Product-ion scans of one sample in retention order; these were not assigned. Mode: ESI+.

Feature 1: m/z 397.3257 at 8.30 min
| m/z | rel. int. |
|---|---|
| 97.0630 | 5 |
| 101.0582 | 6 |
| 107.0836 | 5 |
| 108.0600 | 5 |
| 133.0975 | 5 |
| 191.0246 | 4 |
| 286.2570 | 5 |
| 328.2352 | 5 |
| 329.2483 | 6 |
| 330.2349 | 4 |
| 332.2924 | 4 |
| 354.0681 | 6 |
| 354.2890 | 4 |
| 357.1418 | 4 |
| 375.2807 | 4 |
| 395.0943 | 8 |
| 395.3568 | 6 |
| 397.3279 | 100 |

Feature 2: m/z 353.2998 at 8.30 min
| m/z | rel. int. |
|---|---|
| 80.9468 | 10 |
| 147.0832 | 9 |
| 151.1490 | 10 |
| 216.9289 | 8 |
| 219.1388 | 9 |
| 260.8165 | 10 |
| 277.2376 | 8 |
| 278.1065 | 13 |
| 295.2772 | 7 |
| 307.2565 | 9 |
| 319.3014 | 11 |
| 331.3008 | 17 |
| 333.3053 | 7 |
| 349.2982 | 8 |
| 351.1903 | 7 |
| 351.2569 | 8 |
| 351.3524 | 13 |
| 353.3007 | 100 |

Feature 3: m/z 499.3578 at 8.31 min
| m/z | rel. int. |
|---|---|
| 150.1231 | 11 |
| 158.9650 | 6 |
| 165.0928 | 6 |
| 214.1385 | 5 |
| 226.9487 | 17 |
| 294.9387 | 5 |
| 295.1917 | 6 |
| 362.9156 | 6 |
| 369.1143 | 5 |
| 405.0099 | 5 |
| 425.3208 | 8 |
| 433.3414 | 5 |
| 459.3146 | 8 |
| 480.3217 | 5 |
| 496.4052 | 6 |
| 497.3089 | 8 |
| 497.3589 | 10 |
| 499.3593 | 100 |

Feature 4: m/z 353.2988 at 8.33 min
| m/z | rel. int. |
|---|---|
| 109.1009 | 19 |
| 147.1192 | 15 |
| 153.1619 | 15 |
| 158.9583 | 17 |
| 201.1569 | 16 |
| 216.9292 | 19 |
| 218.9246 | 18 |
| 294.2756 | 12 |
| 296.2900 | 15 |
| 305.2708 | 15 |
| 312.2088 | 21 |
| 313.2893 | 13 |
| 331.3095 | 31 |
| 338.3453 | 16 |
| 349.2941 | 18 |
| 351.1825 | 15 |
| 351.2541 | 14 |
| 353.3006 | 100 |

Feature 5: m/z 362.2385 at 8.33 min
| m/z | rel. int. |
|---|---|
| 90.9739 | 16 |
| 97.0609 | 9 |
| 149.0228 | 5 |
| 158.9611 | 9 |
| 165.1591 | 5 |
| 181.0760 | 8 |
| 225.1452 | 8 |
| 226.9472 | 15 |
| 228.1353 | 6 |
| 247.1409 | 7 |
| 268.2709 | 4 |
| 269.1257 | 5 |
| 275.2393 | 7 |
| 344.2390 | 11 |
| 357.2768 | 4 |
| 358.2216 | 3 |
| 360.3280 | 7 |
| 362.2403 | 100 |

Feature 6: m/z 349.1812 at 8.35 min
| m/z | rel. int. |
|---|---|
| 95.0791 | 7 |
| 133.0516 | 7 |
| 149.1324 | 10 |
| 197.0181 | 6 |
| 226.2219 | 6 |
| 238.2157 | 7 |
| 249.2169 | 8 |
| 254.2471 | 8 |
| 255.1618 | 9 |
| 301.2061 | 10 |
| 321.3087 | 10 |
| 333.3091 | 8 |
| 347.1740 | 9 |
| 347.2964 | 8 |
| 349.1828 | 100 |

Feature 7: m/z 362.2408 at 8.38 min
| m/z | rel. int. |
|---|---|
| 90.9755 | 6 |
| 158.9641 | 10 |
| 160.9615 | 6 |
| 189.9128 | 2 |
| 197.0856 | 4 |
| 226.9510 | 20 |
| 226.9924 | 2 |
| 316.8374 | 4 |
| 320.2047 | 4 |
| 332.1447 | 4 |
| 349.1952 | 5 |
| 357.8616 | 4 |
| 360.3622 | 5 |
| 362.2433 | 100 |

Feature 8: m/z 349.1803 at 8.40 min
| m/z | rel. int. |
|---|---|
| 105.0689 | 9 |
| 109.0971 | 8 |
| 145.1037 | 3 |
| 168.1631 | 3 |
| 198.1765 | 10 |
| 251.1595 | 10 |
| 305.2648 | 6 |
| 309.2697 | 4 |
| 311.1135 | 6 |
| 321.3163 | 13 |
| 322.3160 | 6 |
| 326.3374 | 9 |
| 347.1724 | 8 |
| 349.1847 | 100 |

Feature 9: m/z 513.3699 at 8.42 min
| m/z | rel. int. |
|---|---|
| 117.0875 | 4 |
| 123.0375 | 4 |
| 147.0975 | 3 |
| 173.0889 | 4 |
| 174.9451 | 4 |
| 211.0623 | 3 |
| 261.1057 | 4 |
| 270.2697 | 4 |
| 272.2036 | 4 |
| 429.2822 | 4 |
| 448.8098 | 4 |
| 495.4518 | 5 |
| 497.4074 | 4 |
| 508.4134 | 3 |
| 511.3515 | 6 |
| 511.3653 | 4 |
| 511.3802 | 6 |
| 513.3727 | 100 |

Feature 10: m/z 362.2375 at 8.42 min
| m/z | rel. int. |
|---|---|
| 90.9746 | 14 |
| 158.9622 | 5 |
| 159.9650 | 6 |
| 159.9902 | 7 |
| 160.9633 | 6 |
| 204.1459 | 4 |
| 226.9464 | 14 |
| 244.9713 | 7 |
| 252.1313 | 4 |
| 320.1677 | 4 |
| 321.9115 | 7 |
| 342.3106 | 5 |
| 347.2774 | 5 |
| 358.2029 | 4 |
| 360.3335 | 6 |
| 360.3426 | 5 |
| 360.3543 | 7 |
| 362.2406 | 100 |

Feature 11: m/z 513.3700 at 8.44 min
| m/z | rel. int. |
|---|---|
| 123.0396 | 9 |
| 124.0805 | 8 |
| 125.1180 | 6 |
| 153.0982 | 6 |
| 165.0867 | 6 |
| 183.1714 | 6 |
| 188.1775 | 6 |
| 217.1137 | 6 |
| 231.1124 | 6 |
| 297.2297 | 6 |
| 326.2580 | 6 |
| 369.2676 | 6 |
| 494.4609 | 7 |
| 510.4464 | 6 |
| 510.8393 | 7 |
| 511.3899 | 12 |
| 511.8549 | 9 |
| 513.3741 | 100 |

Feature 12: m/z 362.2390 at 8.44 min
| m/z | rel. int. |
|---|---|
| 90.9737 | 8 |
| 150.1257 | 8 |
| 151.0440 | 10 |
| 158.9619 | 13 |
| 159.0227 | 2 |
| 163.0764 | 8 |
| 226.9516 | 23 |
| 227.9585 | 8 |
| 294.9423 | 4 |
| 344.2323 | 5 |
| 345.2300 | 5 |
| 360.3181 | 6 |
| 360.3688 | 6 |
| 360.3991 | 3 |
| 360.7278 | 5 |
| 362.2411 | 100 |

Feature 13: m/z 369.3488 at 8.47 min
| m/z | rel. int. |
|---|---|
| 81.0671 | 10 |
| 109.1009 | 17 |
| 125.1339 | 11 |
| 129.0530 | 15 |
| 135.1162 | 19 |
| 137.1580 | 12 |
| 147.1158 | 14 |
| 161.1328 | 14 |
| 175.1523 | 13 |
| 215.1831 | 26 |
| 217.1964 | 11 |
| 247.2416 | 15 |
| 257.2284 | 17 |
| 262.2625 | 11 |
| 329.2414 | 27 |
| 353.3100 | 20 |
| 367.1566 | 11 |
| 369.3515 | 100 |

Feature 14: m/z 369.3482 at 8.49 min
| m/z | rel. int. |
|---|---|
| 111.0450 | 17 |
| 119.0885 | 17 |
| 129.0508 | 17 |
| 133.0994 | 22 |
| 136.1205 | 17 |
| 142.1582 | 19 |
| 147.1163 | 36 |
| 148.1176 | 17 |
| 159.1235 | 18 |
| 161.1316 | 33 |
| 215.1832 | 17 |
| 219.2085 | 17 |
| 233.2225 | 25 |
| 268.2657 | 17 |
| 303.1097 | 17 |
| 329.2472 | 26 |
| 367.2711 | 31 |
| 369.3484 | 100 |

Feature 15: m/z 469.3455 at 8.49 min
| m/z | rel. int. |
|---|---|
| 141.0948 | 8 |
| 187.0439 | 7 |
| 188.1206 | 7 |
| 193.0801 | 7 |
| 240.2450 | 8 |
| 355.2574 | 6 |
| 358.1781 | 7 |
| 383.3052 | 7 |
| 413.3771 | 9 |
| 427.2412 | 7 |
| 432.4084 | 7 |
| 455.3453 | 6 |
| 465.2385 | 7 |
| 466.3573 | 6 |
| 467.2540 | 6 |
| 467.3131 | 6 |
| 467.3469 | 14 |
| 469.3498 | 100 |

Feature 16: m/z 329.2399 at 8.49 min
| m/z | rel. int. |
|---|---|
| 101.0525 | 24 |
| 109.1014 | 31 |
| 125.1317 | 36 |
| 136.0694 | 31 |
| 151.1496 | 30 |
| 184.8890 | 32 |
| 194.2017 | 26 |
| 212.2011 | 34 |
| 240.0754 | 29 |
| 261.1197 | 43 |
| 268.2722 | 26 |
| 269.2706 | 28 |
| 273.7305 | 50 |
| 286.2798 | 36 |
| 287.2994 | 24 |
| 289.1526 | 100 |
| 298.0754 | 28 |
| 327.1978 | 24 |

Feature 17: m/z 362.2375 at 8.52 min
| m/z | rel. int. |
|---|---|
| 90.9754 | 6 |
| 149.0208 | 6 |
| 158.9766 | 5 |
| 202.1213 | 7 |
| 226.9553 | 7 |
| 249.1388 | 4 |
| 275.1281 | 5 |
| 306.1628 | 6 |
| 322.1983 | 2 |
| 360.1428 | 3 |
| 360.2221 | 8 |
| 360.2485 | 4 |
| 362.2406 | 100 |

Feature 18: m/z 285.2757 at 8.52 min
| m/z | rel. int. |
|---|---|
| 83.0810 | 38 |
| 89.0607 | 48 |
| 105.0669 | 52 |
| 111.1124 | 16 |
| 127.1500 | 48 |
| 129.0828 | 42 |
| 153.1230 | 32 |
| 173.1707 | 36 |
| 216.9206 | 70 |
| 228.1241 | 30 |
| 285.2744 | 100 |

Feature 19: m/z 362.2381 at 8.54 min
| m/z | rel. int. |
|---|---|
| 80.8808 | 5 |
| 158.9578 | 4 |
| 159.9732 | 5 |
| 203.0534 | 5 |
| 226.9525 | 37 |
| 227.9515 | 3 |
| 239.2342 | 5 |
| 249.1547 | 2 |
| 256.0725 | 4 |
| 307.8717 | 2 |
| 316.2602 | 6 |
| 318.1246 | 6 |
| 338.3540 | 6 |
| 358.8977 | 5 |
| 360.3168 | 6 |
| 362.2406 | 100 |

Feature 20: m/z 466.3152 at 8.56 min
| m/z | rel. int. |
|---|---|
| 85.1015 | 3 |
| 177.1033 | 4 |
| 198.0314 | 3 |
| 226.9538 | 3 |
| 297.2482 | 2 |
| 329.2376 | 3 |
| 330.2509 | 3 |
| 372.2735 | 2 |
| 401.2915 | 3 |
| 404.3512 | 2 |
| 407.3181 | 3 |
| 422.3153 | 3 |
| 424.3282 | 3 |
| 439.1296 | 3 |
| 455.8471 | 3 |
| 463.3336 | 3 |
| 464.3352 | 4 |
| 466.3180 | 100 |

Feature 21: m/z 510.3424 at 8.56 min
| m/z | rel. int. |
|---|---|
| 155.1817 | 7 |
| 163.1329 | 9 |
| 226.9598 | 6 |
| 254.2481 | 6 |
| 255.1724 | 5 |
| 303.2348 | 6 |
| 315.2952 | 6 |
| 371.2156 | 7 |
| 376.3087 | 6 |
| 429.3092 | 7 |
| 456.8377 | 6 |
| 459.3381 | 6 |
| 476.3064 | 6 |
| 476.4454 | 6 |
| 494.4008 | 6 |
| 507.3688 | 20 |
| 508.3741 | 21 |
| 510.3469 | 100 |

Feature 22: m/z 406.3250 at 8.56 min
| m/z | rel. int. |
|---|---|
| 95.0834 | 17 |
| 232.1401 | 14 |
| 236.9222 | 16 |
| 249.1740 | 9 |
| 251.9715 | 18 |
| 252.8790 | 6 |
| 293.2029 | 12 |
| 329.2390 | 8 |
| 339.2520 | 8 |
| 340.2682 | 9 |
| 360.3229 | 14 |
| 361.3296 | 24 |
| 362.3268 | 10 |
| 390.1077 | 11 |
| 401.4510 | 7 |
| 404.2231 | 12 |
| 404.3078 | 14 |
| 406.3279 | 100 |

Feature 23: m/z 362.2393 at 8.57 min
| m/z | rel. int. |
|---|---|
| 90.9752 | 9 |
| 158.9626 | 15 |
| 159.9633 | 5 |
| 226.9507 | 28 |
| 227.9653 | 5 |
| 245.1035 | 7 |
| 247.1768 | 7 |
| 257.2047 | 5 |
| 263.1241 | 5 |
| 294.9469 | 8 |
| 297.3271 | 7 |
| 303.1413 | 6 |
| 320.2336 | 6 |
| 332.8819 | 9 |
| 340.2866 | 7 |
| 360.1813 | 4 |
| 360.3300 | 6 |
| 362.2403 | 100 |

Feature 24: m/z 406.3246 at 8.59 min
| m/z | rel. int. |
|---|---|
| 194.8592 | 58 |
| 210.1847 | 68 |
| 216.9379 | 71 |
| 219.0507 | 92 |
| 221.0760 | 61 |
| 279.1400 | 81 |
| 339.2656 | 80 |
| 360.3221 | 95 |
| 361.3286 | 76 |
| 364.7155 | 25 |
| 365.2935 | 100 |
| 365.3619 | 63 |
| 365.3886 | 56 |
| 375.3082 | 83 |
| 386.3340 | 93 |
| 403.2940 | 36 |
| 403.6538 | 59 |
| 404.2178 | 44 |

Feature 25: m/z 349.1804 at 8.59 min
| m/z | rel. int. |
|---|---|
| 123.1137 | 6 |
| 179.1800 | 6 |
| 210.1847 | 5 |
| 236.7928 | 2 |
| 239.2430 | 7 |
| 243.7958 | 3 |
| 279.0103 | 6 |
| 279.9153 | 3 |
| 299.3509 | 4 |
| 308.1331 | 3 |
| 308.2554 | 4 |
| 308.8847 | 2 |
| 309.1436 | 4 |
| 323.3170 | 6 |
| 347.1651 | 6 |
| 347.2818 | 5 |
| 347.4042 | 2 |
| 349.1830 | 100 |

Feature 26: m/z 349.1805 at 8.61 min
| m/z | rel. int. |
|---|---|
| 128.0017 | 2 |
| 161.1125 | 10 |
| 165.1209 | 1 |
| 217.1018 | 11 |
| 321.3096 | 13 |
| 330.1480 | 6 |
| 347.1997 | 8 |
| 349.1841 | 100 |

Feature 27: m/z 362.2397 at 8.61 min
| m/z | rel. int. |
|---|---|
| 90.9733 | 4 |
| 131.1529 | 4 |
| 158.9622 | 6 |
| 226.9548 | 14 |
| 227.9582 | 15 |
| 230.0665 | 5 |
| 238.0374 | 2 |
| 248.8085 | 1 |
| 321.2515 | 4 |
| 344.9302 | 6 |
| 359.9568 | 2 |
| 360.3156 | 6 |
| 360.3414 | 4 |
| 362.2399 | 100 |

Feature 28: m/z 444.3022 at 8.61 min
| m/z | rel. int. |
|---|---|
| 133.0975 | 9 |
| 150.1304 | 10 |
| 163.0813 | 8 |
| 174.0907 | 8 |
| 189.0860 | 9 |
| 190.1673 | 8 |
| 199.1186 | 10 |
| 202.1661 | 7 |
| 229.2009 | 9 |
| 260.2222 | 7 |
| 261.2088 | 7 |
| 403.2881 | 10 |
| 410.3650 | 10 |
| 427.3623 | 13 |
| 428.4417 | 8 |
| 442.1857 | 10 |
| 442.2234 | 8 |
| 444.3052 | 100 |

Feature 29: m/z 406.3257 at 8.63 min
| m/z | rel. int. |
|---|---|
| 109.1032 | 15 |
| 193.0823 | 15 |
| 199.0293 | 12 |
| 226.9440 | 14 |
| 270.9737 | 8 |
| 308.2833 | 14 |
| 349.1721 | 11 |
| 359.8893 | 10 |
| 360.3199 | 16 |
| 361.2081 | 11 |
| 361.3390 | 13 |
| 363.1132 | 9 |
| 367.1942 | 14 |
| 367.2855 | 8 |
| 376.3305 | 11 |
| 403.3578 | 10 |
| 404.3417 | 9 |
| 406.3271 | 100 |

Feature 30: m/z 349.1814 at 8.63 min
| m/z | rel. int. |
|---|---|
| 95.0792 | 6 |
| 97.0591 | 7 |
| 163.1501 | 7 |
| 163.1679 | 3 |
| 179.1773 | 9 |
| 210.1846 | 5 |
| 291.1538 | 5 |
| 307.2568 | 8 |
| 321.3160 | 6 |
| 333.2003 | 3 |
| 340.8142 | 5 |
| 346.6515 | 5 |
| 347.2187 | 7 |
| 347.3003 | 6 |
| 349.1829 | 100 |

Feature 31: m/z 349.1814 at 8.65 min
| m/z | rel. int. |
|---|---|
| 105.0648 | 6 |
| 107.0859 | 7 |
| 110.1035 | 6 |
| 127.1118 | 5 |
| 141.1206 | 4 |
| 151.1420 | 6 |
| 161.1330 | 7 |
| 224.2002 | 4 |
| 235.1970 | 6 |
| 264.2320 | 5 |
| 304.2552 | 5 |
| 307.3653 | 5 |
| 308.2661 | 5 |
| 316.3059 | 5 |
| 332.1334 | 6 |
| 347.1707 | 4 |
| 347.2890 | 10 |
| 349.1829 | 100 |

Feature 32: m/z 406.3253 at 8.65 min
| m/z | rel. int. |
|---|---|
| 132.9853 | 20 |
| 200.9487 | 9 |
| 275.2700 | 12 |
| 347.2868 | 16 |
| 360.3205 | 71 |
| 361.3262 | 16 |
| 361.8215 | 8 |
| 362.2495 | 13 |
| 362.3385 | 13 |
| 364.2181 | 24 |
| 365.2709 | 14 |
| 404.3942 | 19 |
| 404.7905 | 8 |
| 406.3293 | 100 |

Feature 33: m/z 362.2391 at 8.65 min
| m/z | rel. int. |
|---|---|
| 90.9755 | 18 |
| 95.0870 | 7 |
| 158.9646 | 19 |
| 205.2029 | 7 |
| 226.9472 | 38 |
| 227.9542 | 5 |
| 232.0546 | 6 |
| 240.0490 | 8 |
| 243.1035 | 7 |
| 294.0410 | 2 |
| 294.9427 | 4 |
| 342.3190 | 7 |
| 362.2417 | 100 |

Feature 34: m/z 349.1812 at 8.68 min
| m/z | rel. int. |
|---|---|
| 109.1054 | 6 |
| 149.1350 | 5 |
| 151.1322 | 6 |
| 158.9626 | 5 |
| 164.2120 | 2 |
| 184.8779 | 2 |
| 193.1544 | 4 |
| 210.0867 | 4 |
| 263.2299 | 1 |
| 280.8885 | 4 |
| 347.1633 | 4 |
| 347.2870 | 5 |
| 349.1835 | 100 |

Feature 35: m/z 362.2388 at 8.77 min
| m/z | rel. int. |
|---|---|
| 90.9745 | 3 |
| 108.9537 | 3 |
| 119.0818 | 4 |
| 151.1272 | 5 |
| 158.9701 | 8 |
| 184.1614 | 9 |
| 184.8913 | 3 |
| 226.9507 | 26 |
| 294.9254 | 6 |
| 305.9257 | 5 |
| 342.2930 | 3 |
| 357.8949 | 3 |
| 360.3262 | 43 |
| 362.2436 | 100 |

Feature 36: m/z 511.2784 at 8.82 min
| m/z | rel. int. |
|---|---|
| 80.9435 | 14 |
| 142.9379 | 100 |
| 144.9344 | 20 |
| 160.9480 | 20 |
| 160.9868 | 11 |
| 162.9548 | 11 |
| 167.1120 | 12 |
| 207.1693 | 11 |
| 227.1245 | 13 |
| 249.1862 | 12 |
| 292.2015 | 12 |
| 304.9733 | 11 |
| 444.1942 | 13 |
| 445.3009 | 12 |
| 489.8121 | 12 |
| 508.3348 | 12 |
| 509.3480 | 38 |
| 511.2795 | 23 |

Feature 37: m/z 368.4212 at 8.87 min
| m/z | rel. int. |
|---|---|
| 95.0890 | 7 |
| 126.1019 | 8 |
| 133.1001 | 8 |
| 184.8834 | 16 |
| 221.2154 | 6 |
| 243.9514 | 7 |
| 268.2686 | 8 |
| 324.3417 | 7 |
| 353.2268 | 9 |
| 365.9446 | 4 |
| 366.1198 | 8 |
| 366.2112 | 4 |
| 366.2988 | 8 |
| 368.4234 | 100 |

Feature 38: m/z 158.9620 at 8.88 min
| m/z | rel. int. |
|---|---|
| 84.8721 | 15 |
| 90.9765 | 100 |
| 91.9615 | 7 |
| 158.9618 | 35 |

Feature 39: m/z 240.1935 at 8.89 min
| m/z | rel. int. |
|---|---|
| 97.1006 | 14 |
| 109.1056 | 18 |
| 125.0939 | 35 |
| 163.1480 | 8 |
| 173.0557 | 16 |
| 181.1573 | 17 |
| 182.1579 | 12 |
| 240.1942 | 100 |

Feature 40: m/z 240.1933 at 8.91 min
| m/z | rel. int. |
|---|---|
| 97.0653 | 23 |
| 163.0820 | 6 |
| 163.1499 | 14 |
| 166.1308 | 16 |
| 200.0445 | 16 |
| 229.8744 | 18 |
| 238.2811 | 26 |
| 240.1953 | 100 |

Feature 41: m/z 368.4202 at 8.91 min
| m/z | rel. int. |
|---|---|
| 123.1118 | 7 |
| 135.1263 | 11 |
| 149.1256 | 8 |
| 174.9434 | 11 |
| 184.8931 | 16 |
| 186.8863 | 8 |
| 201.1580 | 7 |
| 227.1996 | 8 |
| 242.8745 | 8 |
| 252.8725 | 8 |
| 259.2291 | 10 |
| 284.1140 | 14 |
| 300.2202 | 10 |
| 301.2176 | 7 |
| 311.0125 | 7 |
| 366.1433 | 10 |
| 366.2423 | 6 |
| 368.4247 | 100 |

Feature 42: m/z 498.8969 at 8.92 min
| m/z | rel. int. |
|---|---|
| 93.0777 | 19 |
| 158.9590 | 33 |
| 184.8918 | 19 |
| 200.9576 | 19 |
| 226.9509 | 100 |
| 227.9472 | 18 |
| 233.1083 | 20 |
| 294.9365 | 19 |
| 310.7703 | 18 |
| 355.2652 | 18 |
| 362.9253 | 22 |
| 370.2716 | 18 |
| 430.9271 | 23 |
| 465.3634 | 21 |
| 478.9726 | 20 |
| 479.3516 | 22 |
| 497.2946 | 25 |
| 497.3746 | 66 |

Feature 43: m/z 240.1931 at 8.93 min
| m/z | rel. int. |
|---|---|
| 114.0856 | 18 |
| 128.1075 | 18 |
| 148.9208 | 9 |
| 157.0759 | 20 |
| 176.9674 | 13 |
| 181.1566 | 25 |
| 181.2154 | 5 |
| 226.1049 | 21 |
| 240.1924 | 100 |

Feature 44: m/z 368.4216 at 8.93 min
| m/z | rel. int. |
|---|---|
| 133.0997 | 7 |
| 135.1210 | 8 |
| 149.1346 | 8 |
| 165.1617 | 5 |
| 167.0033 | 6 |
| 203.1860 | 4 |
| 206.2042 | 7 |
| 243.2052 | 7 |
| 247.2381 | 7 |
| 271.2424 | 7 |
| 294.1119 | 7 |
| 314.1778 | 7 |
| 320.8626 | 6 |
| 324.3228 | 9 |
| 366.0920 | 7 |
| 366.3129 | 6 |
| 368.4261 | 100 |

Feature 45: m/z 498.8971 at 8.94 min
| m/z | rel. int. |
|---|---|
| 90.9752 | 11 |
| 155.9877 | 13 |
| 158.9606 | 41 |
| 184.0125 | 11 |
| 226.9493 | 100 |
| 227.9551 | 25 |
| 228.9628 | 15 |
| 294.9413 | 21 |
| 294.9727 | 15 |
| 310.3058 | 15 |
| 362.9351 | 28 |
| 363.9323 | 10 |
| 364.0424 | 15 |
| 430.9163 | 13 |
| 430.9380 | 14 |
| 479.4189 | 11 |
| 496.3267 | 12 |
| 497.3760 | 21 |

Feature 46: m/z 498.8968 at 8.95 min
| m/z | rel. int. |
|---|---|
| 90.9750 | 26 |
| 109.0989 | 21 |
| 158.9630 | 72 |
| 168.1084 | 22 |
| 173.0235 | 34 |
| 201.0864 | 19 |
| 226.9513 | 100 |
| 229.0803 | 20 |
| 294.9339 | 20 |
| 318.8622 | 27 |
| 329.0855 | 28 |
| 362.9270 | 75 |
| 430.9275 | 39 |
| 434.3649 | 26 |
| 441.2986 | 19 |
| 471.3305 | 26 |
| 497.3790 | 45 |
| 498.8910 | 19 |

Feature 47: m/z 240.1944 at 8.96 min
| m/z | rel. int. |
|---|---|
| 83.0499 | 14 |
| 125.1000 | 16 |
| 181.1547 | 21 |
| 182.1704 | 23 |
| 183.1603 | 12 |
| 203.1973 | 6 |
| 218.0352 | 19 |
| 222.1771 | 17 |
| 223.1845 | 13 |
| 226.0330 | 15 |
| 240.1963 | 100 |

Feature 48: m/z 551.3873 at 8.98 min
| m/z | rel. int. |
|---|---|
| 93.0680 | 7 |
| 95.0856 | 6 |
| 128.0246 | 6 |
| 142.9373 | 38 |
| 142.9709 | 6 |
| 157.1239 | 6 |
| 200.9490 | 7 |
| 201.0957 | 6 |
| 280.2579 | 9 |
| 286.2378 | 7 |
| 295.1461 | 11 |
| 441.4092 | 6 |
| 492.8747 | 6 |
| 511.2915 | 17 |
| 548.3372 | 11 |
| 549.3651 | 7 |
| 549.4108 | 8 |
| 551.3911 | 100 |

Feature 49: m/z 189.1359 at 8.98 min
| m/z | rel. int. |
|---|---|
| 106.9110 | 12 |
| 117.1009 | 9 |
| 147.9273 | 6 |
| 147.9601 | 12 |
| 149.1182 | 26 |
| 149.9310 | 7 |
| 160.1092 | 12 |
| 189.1388 | 100 |

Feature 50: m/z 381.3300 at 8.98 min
| m/z | rel. int. |
|---|---|
| 107.9652 | 53 |
| 142.9233 | 34 |
| 198.1768 | 54 |
| 212.2011 | 60 |
| 242.9146 | 59 |
| 243.9331 | 54 |
| 272.0964 | 57 |
| 310.3176 | 70 |
| 320.2795 | 31 |
| 322.2879 | 51 |
| 338.3402 | 100 |
| 339.8531 | 31 |
| 340.3633 | 39 |
| 341.3774 | 40 |
| 342.0617 | 16 |
| 349.9320 | 61 |
| 356.0606 | 67 |
| 379.3373 | 70 |

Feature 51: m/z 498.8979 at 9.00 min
| m/z | rel. int. |
|---|---|
| 82.9432 | 15 |
| 90.9777 | 26 |
| 157.1239 | 18 |
| 158.9627 | 79 |
| 159.9681 | 15 |
| 226.9512 | 100 |
| 301.1965 | 19 |
| 340.1906 | 15 |
| 362.9298 | 16 |
| 367.8548 | 15 |
| 430.9083 | 25 |
| 441.2976 | 37 |
| 442.3061 | 15 |
| 443.3095 | 14 |
| 495.8527 | 15 |
| 496.3004 | 24 |
| 496.8414 | 17 |
| 497.3823 | 24 |

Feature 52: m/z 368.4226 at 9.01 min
| m/z | rel. int. |
|---|---|
| 184.8835 | 7 |
| 203.1782 | 6 |
| 205.1917 | 5 |
| 252.8723 | 6 |
| 284.3015 | 10 |
| 294.2769 | 4 |
| 301.2380 | 7 |
| 311.0858 | 5 |
| 324.3312 | 8 |
| 363.9033 | 3 |
| 366.1406 | 9 |
| 368.4246 | 100 |

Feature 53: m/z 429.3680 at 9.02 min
| m/z | rel. int. |
|---|---|
| 139.1087 | 12 |
| 151.1518 | 10 |
| 157.0988 | 12 |
| 211.1440 | 10 |
| 216.9235 | 9 |
| 226.9507 | 39 |
| 227.9573 | 10 |
| 229.1550 | 16 |
| 243.2184 | 9 |
| 245.2244 | 11 |
| 271.1940 | 12 |
| 334.2769 | 10 |
| 362.9258 | 21 |
| 393.3426 | 15 |
| 394.3960 | 11 |
| 427.2865 | 22 |
| 427.3501 | 13 |
| 429.3738 | 100 |

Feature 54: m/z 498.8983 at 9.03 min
| m/z | rel. int. |
|---|---|
| 90.9738 | 26 |
| 158.9591 | 24 |
| 191.0443 | 17 |
| 226.9466 | 100 |
| 227.9485 | 13 |
| 294.9393 | 17 |
| 358.2718 | 14 |
| 362.9250 | 23 |
| 441.2988 | 41 |
| 458.3480 | 14 |
| 463.7967 | 13 |
| 464.7315 | 15 |
| 479.3985 | 13 |
| 480.3708 | 13 |
| 495.8610 | 15 |
| 497.3157 | 15 |
| 497.3760 | 24 |
| 498.9015 | 15 |

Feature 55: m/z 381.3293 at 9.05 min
| m/z | rel. int. |
|---|---|
| 109.1058 | 65 |
| 161.1335 | 66 |
| 175.0541 | 69 |
| 226.9479 | 75 |
| 249.1270 | 46 |
| 308.2846 | 43 |
| 315.0904 | 48 |
| 322.3278 | 69 |
| 338.1681 | 18 |
| 338.3478 | 100 |
| 340.3749 | 35 |
| 346.2677 | 50 |
| 379.3341 | 53 |

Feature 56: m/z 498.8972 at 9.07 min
| m/z | rel. int. |
|---|---|
| 90.9727 | 21 |
| 91.9827 | 13 |
| 158.9666 | 20 |
| 226.9522 | 100 |
| 228.9613 | 11 |
| 230.9321 | 12 |
| 315.1472 | 11 |
| 317.1643 | 9 |
| 362.9281 | 9 |
| 430.9109 | 18 |
| 431.3370 | 10 |
| 433.3274 | 9 |
| 435.0401 | 9 |
| 441.3007 | 8 |
| 442.3017 | 17 |
| 458.3369 | 10 |
| 496.3860 | 8 |
| 497.3600 | 17 |

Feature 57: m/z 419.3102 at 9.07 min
| m/z | rel. int. |
|---|---|
| 85.0980 | 24 |
| 127.1469 | 40 |
| 141.1637 | 19 |
| 149.0210 | 100 |
| 150.0192 | 20 |
| 167.0327 | 20 |
| 216.9277 | 24 |
| 226.9534 | 22 |
| 282.9583 | 23 |
| 293.1862 | 19 |
| 349.1723 | 17 |
| 350.3500 | 24 |
| 352.2711 | 20 |
| 353.9129 | 20 |
| 376.3362 | 24 |
| 378.0717 | 19 |
| 417.2474 | 21 |
| 419.3082 | 35 |

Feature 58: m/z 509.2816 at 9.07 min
| m/z | rel. int. |
|---|---|
| 90.9777 | 22 |
| 142.9362 | 72 |
| 174.9884 | 24 |
| 213.0694 | 22 |
| 241.1936 | 23 |
| 255.0742 | 18 |
| 315.1437 | 19 |
| 336.2715 | 21 |
| 439.1886 | 17 |
| 441.2954 | 100 |
| 442.3164 | 37 |
| 444.3799 | 19 |
| 469.3181 | 16 |
| 469.3569 | 18 |
| 471.3338 | 19 |
| 471.3746 | 31 |
| 506.8340 | 24 |
| 507.3763 | 20 |

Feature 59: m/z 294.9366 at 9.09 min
| m/z | rel. int. |
|---|---|
| 90.9769 | 99 |
| 123.1163 | 39 |
| 135.1286 | 11 |
| 158.9634 | 100 |
| 159.9658 | 30 |
| 165.1626 | 25 |
| 167.1096 | 39 |
| 226.0073 | 10 |
| 226.9497 | 68 |
| 228.9429 | 35 |
| 278.1907 | 42 |
| 279.2307 | 9 |

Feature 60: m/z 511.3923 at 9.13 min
| m/z | rel. int. |
|---|---|
| 142.9369 | 7 |
| 222.2265 | 4 |
| 311.1320 | 6 |
| 322.2491 | 5 |
| 375.2941 | 4 |
| 418.0686 | 4 |
| 441.2958 | 33 |
| 442.3050 | 9 |
| 443.3033 | 6 |
| 444.3375 | 5 |
| 453.3860 | 7 |
| 463.3180 | 5 |
| 469.3407 | 5 |
| 471.3740 | 4 |
| 508.3939 | 5 |
| 509.3636 | 4 |
| 509.8623 | 6 |
| 511.3982 | 100 |

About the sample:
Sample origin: Homo sapiens
Mass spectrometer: maXis
Time: 4 months after first collection (Time2)
Method: maXis Impact, ESI positive
Material: hand skin swab
Extract: ethanol-water (1:1)
Project: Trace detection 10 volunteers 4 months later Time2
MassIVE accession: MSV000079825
